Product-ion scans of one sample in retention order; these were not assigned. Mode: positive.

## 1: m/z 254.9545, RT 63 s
80.108 27
100.955 17
115.963 6
123.011 31
124.879 12
134.973 13
136.973 14
138.965 22
147.117 24
148.972 21
157.978 24
161.915 25
163.151 23
167.913 21
180.921 24
184.963 15
190.902 17
193.892 25
196.936 24
198.923 15
198.928 100
199.936 18
200.902 12
207.114 10
210.175 21
216.934 66
217.940 53
218.882 20
218.906 31
218.936 42
234.950 27
235.948 43
236.949 25
244.922 18
252.957 17

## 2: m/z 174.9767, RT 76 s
76.089 36
105.949 37
106.967 47
116.934 51
116.975 33
118.925 32
121.954 25
125.004 30
128.112 33
128.960 34
133.983 34
134.943 26
134.982 26
138.949 58
138.986 8
139.948 42
140.959 59
151.008 28
154.988 24
156.855 24
156.963 91
156.999 24
158.968 100
158.988 8
166.961 27
172.996 38
174.977 36

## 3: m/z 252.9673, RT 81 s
125.102 28
128.987 38
134.950 30
150.961 31
163.077 20
166.899 26
168.929 27
172.931 24
175.919 25
180.920 31
184.912 28
184.968 27
185.014 34
185.931 31
189.936 31
190.916 24
194.886 17
198.934 44
199.930 23
199.973 22
200.925 24
201.928 16
203.932 24
216.942 68
217.922 31
218.934 27
232.968 34
234.950 100
235.950 25
238.137 10

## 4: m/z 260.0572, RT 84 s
98.959 33
110.004 52
112.028 44
136.974 38
140.080 14
141.052 37
142.056 33
153.052 28
154.929 30
155.026 32
155.063 31
156.973 40
164.907 44
168.056 36
174.011 39
183.076 27
188.854 37
198.919 30
199.056 48
200.889 37
200.916 28
206.922 20
206.962 38
207.931 41
215.931 44
216.937 100
218.933 36
226.927 37
234.944 66
238.865 16
244.941 42
245.023 32

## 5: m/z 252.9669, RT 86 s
126.983 24
132.914 23
138.961 19
139.040 21
152.017 18
153.939 25
154.914 28
168.973 30
170.926 21
174.986 23
176.937 19
186.914 35
191.974 12
192.051 8
192.879 17
194.178 4
194.939 29
198.927 75
199.928 48
207.977 13
216.943 100
234.949 75
235.943 24
236.933 29
240.125 19
243.924 29

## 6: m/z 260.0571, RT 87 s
118.940 23
128.962 18
132.882 18
133.088 10
136.971 28
141.046 100
142.925 28
159.936 37
174.881 24
183.076 21
184.092 30
187.053 10
193.917 40
198.932 45
200.925 27
200.990 27
201.908 24
203.944 17
208.931 31
211.065 27
216.943 38
218.956 33
220.946 27
227.929 38
231.933 35
244.926 35

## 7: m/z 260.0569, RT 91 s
124.997 29
133.983 38
134.950 35
141.047 100
142.063 30
143.130 24
150.107 32
156.068 10
160.994 30
162.942 31
180.928 39
183.081 23
185.020 8
198.916 24
198.931 30
212.925 25
216.931 26
218.936 30
219.098 35
223.256 15
226.833 12
226.935 27
234.955 32
242.921 40
252.962 17

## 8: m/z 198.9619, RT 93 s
51.938 9
96.938 19
104.903 20
106.994 21
116.932 20
120.952 24
122.950 27
134.939 31
138.952 100
138.969 32
140.957 23
148.955 25
156.882 24
156.963 17
158.965 23
161.030 25
169.908 20
174.971 67
176.971 28
178.912 23

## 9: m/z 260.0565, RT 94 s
65.014 19
95.060 17
97.968 18
105.072 11
120.958 17
136.920 36
141.048 100
142.056 25
147.941 23
149.948 19
150.101 10
155.043 9
160.921 19
162.928 22
164.971 6
165.967 16
181.043 17
182.936 15
183.078 20
189.963 18
194.911 24
196.942 21
198.922 21
199.053 15
199.919 18
208.919 17
212.914 16
221.872 11
234.953 34

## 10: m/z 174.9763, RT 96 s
72.938 19
106.992 17
116.932 32
116.977 28
117.007 34
120.951 24
122.946 24
123.053 16
123.133 18
134.943 9
135.999 36
138.951 82
140.945 18
140.962 21
145.997 11
150.957 18
154.976 8
156.961 100
157.958 26
157.976 24
158.958 24
172.996 29

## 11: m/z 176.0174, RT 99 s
94.899 15
94.958 20
96.895 21
100.953 62
112.976 20
116.971 27
118.970 34
120.947 31
127.032 27
138.950 74
140.931 27
140.957 23
150.949 36
151.007 27
154.963 37
156.965 100
157.963 26
158.950 22

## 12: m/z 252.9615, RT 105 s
66.094 35
108.944 50
117.978 42
135.941 34
138.913 36
139.003 34
161.910 24
163.904 23
164.930 75
165.972 35
167.924 27
171.103 37
183.907 43
192.959 36
194.941 27
195.915 26
198.871 39
198.928 100
199.933 29
200.921 36
208.077 33
216.936 75
234.949 72
235.820 9
235.936 17
236.946 36
252.964 22

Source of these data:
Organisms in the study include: Acropora, Porites
Mass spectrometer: maXis
Extract: 70% methanol
Transect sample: D
Method: maXis qTOF positive mode
Setting: Vostok island
Material: coral or algae tissue disc
Data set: Southern Line Islands Coral Interactions metabolome
